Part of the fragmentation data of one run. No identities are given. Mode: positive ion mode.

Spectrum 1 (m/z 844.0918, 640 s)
115.1097 (14), 224.1004 (12), 226.9468 (13), 237.8802 (15), 490.9064 (15), 548.1398 (12), 627.4493 (14), 822.8893 (13), 842.5311 (13), 844.0906 (100)

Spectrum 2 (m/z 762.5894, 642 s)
288.1241 (12), 306.1282 (10), 381.2246 (9), 448.3518 (9), 494.3449 (14), 604.4565 (17), 606.4619 (16), 650.4653 (30), 651.4600 (13), 762.5828 (100)

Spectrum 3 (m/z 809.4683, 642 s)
135.1167 (9), 148.9791 (12), 240.0905 (10), 289.0725 (9), 573.0325 (9), 619.9377 (9), 640.9823 (16), 687.1395 (17), 743.5274 (11), 809.4691 (100)

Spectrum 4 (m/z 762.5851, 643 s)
185.0959 (11), 306.1320 (10), 352.1317 (12), 448.3419 (12), 494.3465 (28), 538.3354 (16), 606.4687 (17), 650.4587 (45), 651.4537 (10), 762.5868 (100)

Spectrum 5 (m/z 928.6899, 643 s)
178.9016 (18), 332.9804 (18), 342.1413 (15), 386.9426 (20), 425.9667 (17), 587.3481 (14), 644.4175 (25), 660.9366 (19), 926.6603 (18), 928.6811 (100)

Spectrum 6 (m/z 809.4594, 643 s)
171.0095 (15), 264.0586 (8), 268.0864 (10), 319.0534 (9), 343.8890 (9), 567.0755 (9), 750.4470 (13), 765.4495 (8), 806.5529 (16), 809.4522 (100)

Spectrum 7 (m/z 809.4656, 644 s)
149.1389 (11), 287.9324 (8), 298.1050 (10), 464.9971 (12), 508.1253 (9), 593.0361 (8), 677.0088 (8), 751.5342 (10), 805.6285 (20), 809.4713 (100)

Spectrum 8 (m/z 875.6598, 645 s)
169.0815 (12), 281.0573 (16), 299.0659 (9), 308.2524 (11), 310.2823 (10), 356.0599 (11), 598.5775 (9), 600.8598 (9), 690.9323 (9), 875.6664 (100)

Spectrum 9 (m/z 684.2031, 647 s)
207.0289 (37), 221.0825 (34), 225.0435 (51), 285.0082 (38), 341.0186 (100), 342.0146 (44), 355.0705 (46), 359.0290 (72), 360.0322 (40), 429.0886 (87)

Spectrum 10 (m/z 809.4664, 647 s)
175.0384 (4), 313.9818 (5), 407.0210 (4), 532.4305 (4), 545.0337 (5), 741.5053 (4), 805.6128 (5), 806.6304 (8), 807.6250 (7), 809.4712 (100)

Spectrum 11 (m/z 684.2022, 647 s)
221.0863 (20), 239.0930 (29), 285.0072 (23), 341.0172 (100), 342.0201 (30), 355.0739 (45), 356.0751 (21), 359.0304 (45), 400.9839 (21), 429.0884 (32)

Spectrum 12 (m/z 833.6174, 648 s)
167.0520 (14), 267.0823 (16), 281.0516 (23), 285.0920 (32), 355.0715 (53), 356.0682 (25), 357.0740 (27), 683.4249 (15), 831.6307 (67), 833.6205 (100)

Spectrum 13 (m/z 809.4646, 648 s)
158.9654 (6), 196.0348 (5), 265.9434 (4), 536.2961 (5), 637.0081 (5), 669.5492 (5), 723.3812 (5), 767.0156 (4), 771.0585 (4), 809.4609 (100)

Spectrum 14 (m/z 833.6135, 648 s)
221.0844 (16), 267.0915 (17), 285.0955 (23), 300.0573 (12), 355.0678 (27), 357.0620 (17), 415.0257 (12), 773.5912 (13), 831.6304 (43), 833.6168 (100)

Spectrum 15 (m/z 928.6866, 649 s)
173.1152 (10), 176.0677 (9), 226.9452 (10), 314.1331 (12), 365.1646 (10), 868.6651 (9), 900.0087 (9), 925.3411 (12), 926.5842 (13), 928.6870 (100)

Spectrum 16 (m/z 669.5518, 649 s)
245.0887 (14), 275.1363 (16), 328.9908 (13), 373.2837 (17), 374.2896 (17), 622.0269 (12), 629.4828 (17), 646.9340 (11), 667.6108 (13), 669.5548 (100)

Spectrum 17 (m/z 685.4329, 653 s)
139.1462 (16), 181.9483 (15), 225.0375 (18), 226.9462 (14), 408.3954 (15), 430.0526 (19), 617.6211 (15), 625.3324 (15), 682.2852 (14), 685.4393 (100)

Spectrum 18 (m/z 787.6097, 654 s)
118.0863 (12), 210.9983 (9), 229.1122 (9), 301.2194 (9), 413.9148 (11), 568.1877 (11), 604.9439 (10), 785.3915 (10), 786.0191 (16), 787.6033 (100)

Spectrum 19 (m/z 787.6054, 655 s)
217.1024 (21), 234.9594 (16), 422.9832 (15), 653.0220 (18), 686.9813 (15), 745.0397 (15), 784.5428 (25), 785.1622 (15), 785.5428 (17), 787.6117 (100)

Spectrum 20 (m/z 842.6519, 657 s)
106.0699 (9), 123.1122 (8), 190.9754 (8), 246.1408 (10), 351.0282 (8), 433.0435 (7), 730.5157 (18), 802.9330 (8), 840.6216 (36), 842.6454 (100)

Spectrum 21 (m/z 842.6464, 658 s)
241.1848 (9), 460.2603 (10), 572.4070 (8), 616.4039 (10), 728.4918 (12), 730.5298 (13), 731.4937 (13), 840.6481 (29), 840.6958 (14), 842.6534 (100)

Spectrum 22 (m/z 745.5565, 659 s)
194.9985 (6), 336.9823 (7), 409.1882 (7), 521.2648 (6), 521.3123 (8), 633.4311 (29), 634.4107 (6), 743.5203 (9), 743.5811 (23), 745.5544 (100)

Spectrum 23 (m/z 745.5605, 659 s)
178.0224 (4), 195.0032 (11), 329.1768 (4), 521.3228 (4), 523.3284 (5), 633.4392 (19), 634.4283 (10), 635.4312 (5), 743.5775 (14), 745.5616 (100)

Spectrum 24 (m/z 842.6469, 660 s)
190.8995 (3), 190.9707 (3), 247.0525 (3), 331.1922 (4), 728.4933 (7), 730.5224 (10), 731.5269 (7), 763.8832 (3), 840.6381 (8), 842.6486 (100)

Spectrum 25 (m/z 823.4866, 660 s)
183.1858 (13), 262.1342 (14), 279.0818 (19), 310.9709 (13), 350.1953 (14), 368.2061 (16), 480.3301 (27), 493.0134 (12), 821.0906 (13), 823.4758 (100)

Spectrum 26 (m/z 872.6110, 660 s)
158.9610 (20), 306.8929 (20), 321.0928 (20), 336.9933 (24), 339.0756 (22), 395.0116 (21), 600.8790 (17), 745.5479 (19), 832.9861 (24), 872.6190 (100)

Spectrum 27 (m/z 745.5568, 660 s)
409.1868 (4), 521.3104 (16), 523.3256 (2), 633.4409 (23), 634.4373 (10), 634.4927 (3), 635.4365 (5), 636.4355 (2), 743.5828 (10), 745.5607 (100)

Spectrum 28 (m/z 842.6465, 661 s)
279.0870 (3), 336.9820 (4), 435.1325 (3), 506.2683 (3), 730.5202 (4), 731.5312 (7), 734.5208 (3), 840.6125 (3), 840.6616 (6), 842.6489 (100)

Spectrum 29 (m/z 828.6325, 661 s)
222.1545 (15), 223.1609 (9), 391.2820 (68), 392.2924 (10), 393.2898 (12), 481.3362 (9), 575.4172 (13), 576.4311 (10), 826.5534 (9), 828.6328 (100)

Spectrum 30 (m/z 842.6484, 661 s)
179.0984 (3), 279.0834 (4), 604.4770 (5), 620.9269 (4), 728.5029 (3), 730.5195 (14), 731.5294 (6), 734.5014 (4), 840.6304 (18), 842.6478 (100)

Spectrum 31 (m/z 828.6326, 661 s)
107.0792 (8), 135.9720 (8), 151.1109 (9), 378.2695 (9), 391.2830 (68), 392.2831 (15), 575.4224 (15), 576.4322 (9), 824.6077 (8), 828.6324 (100)

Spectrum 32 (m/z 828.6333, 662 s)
138.0864 (7), 225.0183 (7), 308.9000 (8), 349.2269 (8), 391.2834 (90), 392.2824 (24), 463.3105 (7), 575.4123 (14), 825.5057 (7), 828.6322 (100)

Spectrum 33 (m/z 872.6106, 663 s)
226.9474 (24), 272.1921 (26), 347.2711 (26), 393.3084 (47), 602.4017 (18), 722.6365 (21), 806.5281 (20), 831.9811 (29), 870.6230 (18), 872.6040 (100)

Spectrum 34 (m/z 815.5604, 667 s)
163.0011 (17), 172.0331 (16), 172.9776 (16), 735.9087 (14), 745.5615 (19), 747.5780 (100), 748.5777 (16), 749.5853 (17), 813.0204 (14), 813.6238 (13)

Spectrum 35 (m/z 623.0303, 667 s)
289.9429 (28), 291.9359 (33), 331.9476 (27), 393.9735 (33), 413.9788 (32), 455.9944 (43), 475.9928 (37), 477.9974 (28), 539.9997 (100), 623.0320 (79)

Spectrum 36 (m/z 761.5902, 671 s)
177.1355 (17), 236.9837 (15), 297.2842 (14), 323.1866 (15), 590.4297 (15), 699.5526 (15), 702.5748 (17), 758.5256 (17), 759.5715 (100), 761.5927 (78)

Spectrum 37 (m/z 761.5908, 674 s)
117.9589 (20), 238.9728 (13), 261.1807 (16), 473.1208 (13), 582.9602 (14), 623.3560 (14), 702.5858 (13), 743.3794 (15), 759.5704 (38), 761.5820 (100)

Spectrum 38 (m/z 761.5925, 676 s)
271.1208 (17), 323.1920 (15), 325.1929 (18), 381.3164 (15), 701.5557 (24), 702.5555 (16), 740.1182 (22), 740.8566 (16), 759.5496 (19), 761.5883 (100)

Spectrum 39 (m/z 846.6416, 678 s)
117.9579 (7), 281.1103 (9), 423.1237 (8), 713.5180 (7), 734.5370 (10), 735.5035 (10), 815.5200 (8), 844.5672 (10), 845.0547 (7), 846.6513 (100)

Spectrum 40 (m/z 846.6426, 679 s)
232.9117 (7), 292.9654 (7), 341.0146 (6), 367.2398 (6), 405.3076 (5), 570.2283 (6), 734.5049 (11), 735.4654 (6), 814.5605 (9), 846.6401 (100)

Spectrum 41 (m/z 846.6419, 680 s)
250.1800 (6), 253.1923 (6), 284.2709 (5), 305.2104 (6), 492.3092 (6), 516.9533 (6), 734.5065 (9), 734.5470 (10), 843.6592 (6), 846.6465 (100)

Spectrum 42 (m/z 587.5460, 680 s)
132.9822 (12), 203.0552 (10), 329.9524 (13), 341.9769 (13), 343.2040 (20), 519.2872 (12), 539.5463 (16), 585.2897 (11), 585.5116 (11), 587.5404 (100)

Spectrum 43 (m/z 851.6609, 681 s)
123.1400 (13), 149.0417 (10), 169.0367 (12), 237.1526 (15), 264.9704 (14), 265.9131 (12), 847.6506 (22), 848.6537 (13), 849.6481 (18), 851.6608 (100)

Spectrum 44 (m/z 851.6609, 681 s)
204.9868 (13), 253.1002 (15), 369.1254 (15), 416.0231 (14), 579.4149 (15), 589.0137 (15), 684.5121 (16), 848.6678 (23), 850.0581 (17), 851.6559 (100)

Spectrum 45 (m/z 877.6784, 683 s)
177.0573 (19), 308.9071 (12), 351.0072 (13), 466.9678 (12), 511.1841 (12), 578.1312 (14), 604.8367 (17), 724.8116 (15), 745.1653 (18), 877.6794 (100)

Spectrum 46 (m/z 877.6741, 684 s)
244.9686 (10), 258.9638 (8), 270.9809 (11), 457.1713 (10), 458.1881 (12), 678.0261 (9), 816.9759 (8), 874.1648 (11), 874.6115 (10), 877.6725 (100)

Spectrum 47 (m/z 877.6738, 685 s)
174.9514 (6), 206.0800 (13), 226.9463 (6), 347.0079 (8), 357.2205 (7), 840.9739 (5), 875.8303 (5), 876.0651 (5), 876.1250 (6), 877.6653 (100)

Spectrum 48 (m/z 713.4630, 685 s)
174.0071 (14), 175.0526 (18), 413.2872 (18), 421.2038 (16), 460.9514 (15), 513.2151 (15), 614.3619 (15), 644.4663 (14), 711.4846 (14), 713.4628 (100)

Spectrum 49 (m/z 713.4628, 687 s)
147.0587 (14), 219.0402 (13), 221.9656 (13), 226.9611 (12), 294.9312 (11), 499.2531 (12), 574.3453 (11), 587.5328 (13), 621.4372 (12), 713.4639 (100)

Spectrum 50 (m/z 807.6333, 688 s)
217.0390 (9), 329.2556 (11), 513.7793 (11), 606.9949 (9), 629.2763 (16), 723.0541 (10), 724.8406 (9), 739.0657 (8), 759.3764 (9), 807.6332 (100)

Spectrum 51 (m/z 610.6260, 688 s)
107.0834 (20), 282.2755 (58), 283.2802 (23), 299.2996 (66), 300.3087 (24), 309.3196 (45), 310.3101 (100), 327.3391 (42), 608.7625 (32), 609.1005 (21)

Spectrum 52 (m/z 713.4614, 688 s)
117.9547 (53), 140.9741 (100), 158.9586 (45), 225.0820 (39), 226.8784 (47), 301.1569 (43), 539.3933 (54), 566.5789 (41), 628.9577 (40), 711.6631 (48)

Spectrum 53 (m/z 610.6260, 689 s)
166.9190 (17), 282.2780 (100), 283.2722 (30), 309.3224 (26), 310.3063 (24), 311.3116 (21), 327.3345 (53), 328.3374 (35), 498.9968 (17), 608.7442 (20)

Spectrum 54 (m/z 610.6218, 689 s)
282.2798 (100), 282.3075 (19), 283.2841 (21), 299.3055 (29), 309.3215 (46), 310.3079 (89), 311.3156 (28), 327.3235 (16), 565.5732 (15), 604.1118 (15)

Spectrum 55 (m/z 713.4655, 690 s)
150.0978 (11), 194.9180 (12), 393.8099 (10), 413.2692 (11), 510.9839 (9), 578.9904 (9), 655.5941 (10), 711.4529 (9), 711.5528 (8), 713.4688 (100)

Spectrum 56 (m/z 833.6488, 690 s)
143.0653 (9), 232.9828 (7), 472.9146 (8), 514.0214 (7), 524.9536 (9), 587.2062 (9), 697.3406 (8), 749.9877 (8), 759.5803 (8), 833.6553 (100)

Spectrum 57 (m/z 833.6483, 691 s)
189.0583 (7), 231.0687 (7), 256.0399 (7), 298.9675 (8), 323.1492 (7), 390.9770 (10), 534.4332 (7), 563.5206 (10), 767.4744 (11), 833.6492 (100)

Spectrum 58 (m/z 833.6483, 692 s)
281.0313 (67), 329.2275 (77), 337.0785 (98), 344.9998 (83), 482.9356 (70), 528.9501 (78), 626.9874 (90), 654.8982 (86), 767.4619 (100), 785.4921 (75)

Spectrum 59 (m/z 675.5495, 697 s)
210.9087 (13), 407.1533 (10), 423.1999 (12), 447.2656 (14), 539.3847 (13), 561.4161 (24), 564.4650 (11), 614.4943 (10), 673.5338 (66), 675.5510 (100)

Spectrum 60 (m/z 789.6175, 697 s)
128.9909 (11), 197.9760 (12), 198.9774 (13), 265.0186 (14), 424.3207 (15), 456.0327 (12), 493.2225 (11), 655.2780 (13), 753.3924 (12), 789.6188 (100)

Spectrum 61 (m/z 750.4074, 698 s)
631.4239 (2), 693.3378 (6), 695.3440 (3), 709.3788 (100), 709.5236 (2), 710.3826 (44), 711.3759 (72), 711.4806 (3), 712.3835 (12), 713.5039 (2)

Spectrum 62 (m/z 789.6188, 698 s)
140.0741 (10), 161.1285 (16), 299.0527 (10), 373.2334 (12), 573.8674 (13), 587.5261 (13), 624.9677 (9), 740.4314 (11), 763.4929 (9), 789.6201 (100)

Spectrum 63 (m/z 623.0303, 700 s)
123.9904 (13), 206.9727 (13), 331.9516 (17), 332.9628 (14), 393.9754 (30), 415.9664 (20), 477.9831 (69), 540.0000 (61), 558.0146 (15), 623.0212 (100)

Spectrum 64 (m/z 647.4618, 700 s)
115.9643 (86), 125.0523 (100), 264.2680 (87), 347.1721 (98), 363.0245 (82), 368.2190 (89), 492.9766 (85), 512.0259 (99), 578.4851 (79), 645.4884 (84)

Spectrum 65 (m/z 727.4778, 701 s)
161.0770 (15), 289.1401 (13), 372.9667 (16), 685.4189 (22), 714.5588 (16), 723.6272 (13), 724.5900 (14), 725.4999 (27), 725.8330 (24), 727.4757 (100)

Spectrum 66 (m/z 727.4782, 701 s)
420.9012 (12), 504.3262 (10), 593.3693 (15), 685.4313 (12), 686.4293 (30), 687.4149 (10), 724.8445 (11), 725.5105 (11), 725.7321 (20), 727.4846 (100)

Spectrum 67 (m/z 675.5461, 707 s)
173.0274 (12), 179.9991 (12), 200.9607 (11), 337.9430 (16), 472.7840 (12), 546.9794 (11), 563.4225 (16), 611.9697 (15), 640.9081 (11), 675.5448 (100)

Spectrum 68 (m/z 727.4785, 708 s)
174.0479 (3), 325.0015 (4), 523.1368 (3), 588.9748 (3), 686.4307 (5), 725.1633 (7), 725.4848 (9), 725.5457 (7), 725.8320 (4), 727.4868 (100)

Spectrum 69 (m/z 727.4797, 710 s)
293.0244 (3), 323.1536 (3), 441.0077 (3), 645.9531 (3), 685.4344 (7), 686.4467 (7), 724.8499 (4), 725.1714 (5), 725.4977 (3), 727.4871 (100)

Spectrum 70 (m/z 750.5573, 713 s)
192.9419 (15), 327.1391 (18), 364.9263 (16), 453.2219 (21), 579.3597 (48), 580.3613 (19), 705.4979 (100), 706.5020 (60), 710.3834 (17), 711.3700 (29)

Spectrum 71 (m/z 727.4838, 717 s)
294.9465 (1), 469.3383 (1), 591.7688 (1), 641.3806 (1), 655.3809 (2), 685.4551 (1), 686.4413 (1), 725.4480 (1), 725.5237 (1), 727.4828 (100)

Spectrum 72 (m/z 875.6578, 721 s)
173.0787 (12), 205.0454 (10), 226.9453 (9), 413.0098 (11), 531.1107 (12), 727.4599 (12), 835.0217 (11), 873.1014 (10), 873.6285 (13), 875.6484 (100)

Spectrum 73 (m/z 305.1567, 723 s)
167.0775 (5), 184.1286 (16), 217.0802 (8), 222.0543 (17), 231.1237 (16), 287.0356 (10), 303.1420 (30), 305.1565 (100)

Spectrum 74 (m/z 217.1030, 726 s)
105.0667 (10), 120.0785 (9), 148.0820 (6), 149.1089 (9), 157.0786 (6), 159.0906 (9), 160.1091 (9), 215.1251 (17), 217.1038 (100)

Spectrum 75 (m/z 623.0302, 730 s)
289.9471 (11), 393.9730 (28), 413.9784 (15), 415.9718 (18), 455.9922 (24), 475.9946 (17), 477.9918 (34), 540.0095 (97), 558.0229 (23), 623.0344 (100)

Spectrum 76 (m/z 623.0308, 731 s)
331.9517 (16), 393.9700 (32), 413.9738 (14), 455.9912 (18), 475.9943 (16), 477.9868 (43), 540.0048 (100), 541.0014 (15), 558.0165 (19), 623.0285 (73)

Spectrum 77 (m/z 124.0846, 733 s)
121.0882 (5), 124.0863 (100)

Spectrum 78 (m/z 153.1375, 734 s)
107.0609 (6), 109.0570 (5), 109.0763 (6), 113.1001 (4), 119.0607 (2), 126.1085 (4), 135.0774 (2), 136.0934 (5), 137.0718 (4), 153.1354 (100)

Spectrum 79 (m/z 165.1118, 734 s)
95.0714 (15), 110.0819 (14), 122.0699 (27), 123.0883 (12), 124.0879 (100), 125.0843 (13), 136.0884 (18), 147.0856 (16), 148.0804 (13), 163.1040 (14)

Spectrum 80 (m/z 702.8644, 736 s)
158.9610 (43), 165.0079 (12), 218.9167 (10), 226.9494 (100), 294.8649 (8), 347.7966 (9), 456.9548 (9), 579.3699 (11), 612.4438 (10), 700.1637 (9)

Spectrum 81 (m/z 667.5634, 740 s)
114.0617 (6), 115.0837 (12), 298.8638 (5), 333.2810 (10), 351.3016 (21), 367.3006 (6), 369.3069 (13), 462.7980 (5), 622.0274 (100), 623.0229 (18)

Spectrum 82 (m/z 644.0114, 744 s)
234.8859 (9), 242.8247 (10), 273.0496 (9), 305.9659 (11), 339.2976 (9), 378.2511 (11), 418.9610 (9), 514.1701 (11), 519.7560 (9), 644.0037 (100)

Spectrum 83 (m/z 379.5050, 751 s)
115.9561 (100), 133.9699 (34), 246.8875 (11), 285.9453 (12), 286.9550 (14), 286.9741 (12), 295.9722 (12), 297.8369 (13), 308.9734 (13), 313.2090 (24)

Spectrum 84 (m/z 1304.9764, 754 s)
246.8642 (7), 683.9547 (10), 701.9656 (100), 703.9601 (41), 711.9596 (29), 712.9690 (6), 713.9483 (24), 721.9595 (7), 851.9241 (8), 1304.9788 (29)

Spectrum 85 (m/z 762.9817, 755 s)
230.8848 (13), 477.9879 (12), 539.9999 (22), 602.0242 (52), 622.0261 (14), 677.9670 (100), 695.9734 (39), 721.9576 (71), 722.9614 (30), 739.9619 (18)

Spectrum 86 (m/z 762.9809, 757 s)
230.8908 (11), 540.0034 (10), 602.0259 (32), 675.9623 (10), 677.9688 (74), 678.9574 (20), 695.9753 (25), 721.9507 (100), 722.9620 (17), 739.9622 (32)

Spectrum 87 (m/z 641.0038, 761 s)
129.0712 (39), 165.9711 (36), 172.8617 (48), 302.7466 (39), 329.9954 (40), 480.8038 (34), 582.0101 (41), 602.0272 (100), 622.0326 (59), 640.9955 (70)

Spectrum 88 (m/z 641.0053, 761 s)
174.8930 (39), 186.9204 (32), 393.9963 (32), 474.0144 (32), 511.6879 (36), 573.0342 (32), 577.9391 (46), 592.6436 (35), 602.0206 (80), 602.0541 (100)

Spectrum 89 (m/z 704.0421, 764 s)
292.0190 (19), 582.0267 (18), 602.0251 (32), 622.0610 (20), 643.8834 (11), 644.0148 (100), 645.0181 (22), 646.0226 (13), 665.9604 (13), 673.0554 (12)

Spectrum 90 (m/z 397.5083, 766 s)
115.9572 (100), 133.9665 (24), 277.9702 (9), 295.9744 (9), 307.9749 (10), 308.0147 (9), 316.8564 (13), 326.9676 (9), 328.9819 (12), 332.9319 (11)

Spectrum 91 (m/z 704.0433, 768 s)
212.9142 (11), 305.8749 (14), 334.8403 (10), 375.7159 (11), 411.8052 (9), 499.9312 (10), 561.9882 (10), 622.0338 (26), 644.0141 (100), 645.0038 (19)

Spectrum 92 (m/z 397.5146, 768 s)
113.9616 (10), 115.9578 (100), 133.9676 (28), 229.9233 (8), 297.9718 (9), 298.9685 (10), 318.9795 (11), 329.9636 (7), 373.9710 (7), 393.9694 (12)

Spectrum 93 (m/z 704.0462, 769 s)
282.8711 (13), 298.8792 (9), 386.7246 (12), 529.7013 (9), 596.6913 (10), 602.0939 (9), 603.0058 (12), 622.0260 (9), 644.0115 (100), 645.0156 (29)

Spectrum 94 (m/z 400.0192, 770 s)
115.9583 (100), 116.9652 (15), 117.9580 (24), 133.9682 (26), 229.9193 (22), 290.9322 (16), 307.9850 (19), 331.9492 (22), 373.9622 (20), 393.9692 (30)

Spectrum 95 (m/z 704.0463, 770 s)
250.9340 (10), 310.8567 (9), 360.0977 (10), 468.3780 (10), 555.6877 (11), 623.9376 (10), 640.9951 (11), 644.0108 (100), 645.0106 (12), 657.9359 (9)

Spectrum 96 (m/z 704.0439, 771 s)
179.0195 (13), 186.9017 (14), 300.9019 (12), 336.9630 (16), 558.7321 (12), 591.9407 (14), 602.0107 (17), 622.0258 (17), 644.0125 (100), 645.0103 (13)

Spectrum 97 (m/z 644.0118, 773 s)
205.9620 (9), 305.9830 (7), 431.7411 (8), 435.9687 (7), 440.2404 (8), 582.0169 (9), 602.0210 (40), 622.0355 (10), 630.9951 (7), 644.0203 (100)

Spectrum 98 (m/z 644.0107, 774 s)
125.9882 (8), 186.9606 (8), 258.9696 (8), 308.9757 (7), 331.8392 (8), 429.6710 (7), 455.9778 (7), 530.9913 (9), 602.0223 (36), 644.0129 (100)

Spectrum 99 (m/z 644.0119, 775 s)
180.0650 (12), 322.7521 (12), 455.9920 (12), 531.9774 (11), 558.0865 (11), 582.0237 (15), 602.0188 (33), 602.0578 (18), 622.0165 (12), 644.0093 (100)

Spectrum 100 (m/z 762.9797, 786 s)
540.0015 (31), 583.0347 (27), 602.0237 (85), 677.9681 (95), 678.9773 (27), 693.9693 (27), 695.9783 (73), 721.9657 (100), 722.9654 (37), 739.9843 (43)

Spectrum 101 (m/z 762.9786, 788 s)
540.0020 (21), 585.8333 (20), 602.0352 (37), 677.9717 (100), 678.9708 (39), 695.9839 (19), 705.9754 (19), 719.9490 (18), 721.9577 (67), 739.9574 (24)

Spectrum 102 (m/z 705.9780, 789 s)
334.8223 (14), 435.9740 (11), 441.7569 (12), 498.3558 (12), 520.6932 (17), 602.0271 (49), 622.0605 (15), 644.0056 (100), 645.0052 (15), 685.9751 (14)

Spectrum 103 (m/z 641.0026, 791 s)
273.9481 (13), 328.9915 (14), 406.7430 (21), 455.9861 (18), 520.0142 (11), 521.5990 (10), 542.0455 (14), 581.9911 (12), 602.0197 (100), 630.9993 (11)

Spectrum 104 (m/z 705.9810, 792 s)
140.9759 (12), 249.8991 (9), 442.8780 (10), 537.2286 (11), 541.9902 (11), 602.0197 (25), 644.0099 (100), 645.0252 (17), 645.9884 (13), 705.9877 (18)

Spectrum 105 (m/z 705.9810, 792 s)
173.1308 (13), 524.6713 (10), 540.0128 (12), 582.0190 (12), 583.6840 (8), 587.0681 (10), 602.0297 (27), 622.0307 (19), 644.0112 (100), 705.9780 (52)

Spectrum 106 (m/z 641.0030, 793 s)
284.0365 (8), 476.9821 (10), 581.9357 (8), 582.6863 (8), 602.0221 (100), 603.0194 (19), 617.9738 (8), 620.6299 (10), 630.9962 (9), 641.0069 (14)

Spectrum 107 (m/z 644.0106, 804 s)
230.8913 (12), 294.9326 (9), 316.9406 (9), 430.7412 (15), 454.0168 (9), 490.0053 (11), 582.0290 (13), 602.0297 (58), 603.0252 (12), 644.0049 (100)

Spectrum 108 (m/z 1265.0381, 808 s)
226.9044 (10), 381.0273 (6), 600.0687 (7), 612.4129 (6), 641.6790 (9), 643.9374 (16), 644.0137 (100), 644.3091 (6), 645.0071 (17), 1137.1632 (7)

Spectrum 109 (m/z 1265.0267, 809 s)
574.7131 (6), 595.6467 (7), 611.8394 (8), 623.0136 (10), 643.9244 (8), 644.0082 (100), 644.2418 (7), 645.0167 (41), 991.5826 (8), 1032.5389 (6)

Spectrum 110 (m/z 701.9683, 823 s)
331.9379 (5), 543.8166 (12), 602.0223 (23), 622.0304 (13), 644.0090 (100), 645.0098 (5), 685.9531 (6)

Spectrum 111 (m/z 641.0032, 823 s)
307.9949 (11), 308.9856 (13), 391.0599 (12), 455.9335 (11), 455.9951 (10), 517.9984 (14), 582.0035 (11), 602.0183 (100), 604.0195 (11), 640.9974 (44)

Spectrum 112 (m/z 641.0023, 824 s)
318.9920 (16), 454.9964 (9), 546.8647 (9), 569.8339 (10), 582.0231 (11), 601.9575 (11), 602.0156 (100), 620.9774 (10), 622.0398 (9), 640.9957 (20)

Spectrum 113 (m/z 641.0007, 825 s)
402.2008 (9), 453.9866 (8), 460.9769 (14), 509.9515 (10), 522.0999 (9), 540.0081 (22), 602.0226 (100), 603.0320 (17), 604.0374 (10), 641.0040 (30)

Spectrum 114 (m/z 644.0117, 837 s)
270.9173 (11), 289.9967 (12), 290.9574 (13), 436.9789 (11), 455.9960 (11), 518.0027 (12), 541.0157 (14), 602.0173 (61), 603.0125 (11), 644.0101 (100)

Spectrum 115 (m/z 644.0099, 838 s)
391.9689 (11), 449.7419 (13), 517.9952 (13), 543.9796 (11), 582.0107 (25), 601.9452 (12), 602.0240 (78), 604.0068 (27), 639.9698 (29), 644.0118 (100)

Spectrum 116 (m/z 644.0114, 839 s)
371.9709 (10), 383.0344 (9), 395.0205 (11), 539.9991 (13), 599.9583 (9), 602.0216 (63), 603.0148 (37), 605.0835 (9), 640.9940 (10), 644.0089 (100)

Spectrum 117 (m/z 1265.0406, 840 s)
138.9030 (7), 388.8858 (8), 596.6654 (6), 604.6975 (4), 644.0132 (100), 644.1649 (10), 645.0089 (34), 646.0079 (9), 808.5556 (5), 1053.4072 (5)

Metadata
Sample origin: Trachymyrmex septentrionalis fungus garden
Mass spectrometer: maXis
Latitude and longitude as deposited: 34.92 N, 79.35 W
Material: fungus garden
Method: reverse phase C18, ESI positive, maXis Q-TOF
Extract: dichloromethane-methanol 2:1
Project: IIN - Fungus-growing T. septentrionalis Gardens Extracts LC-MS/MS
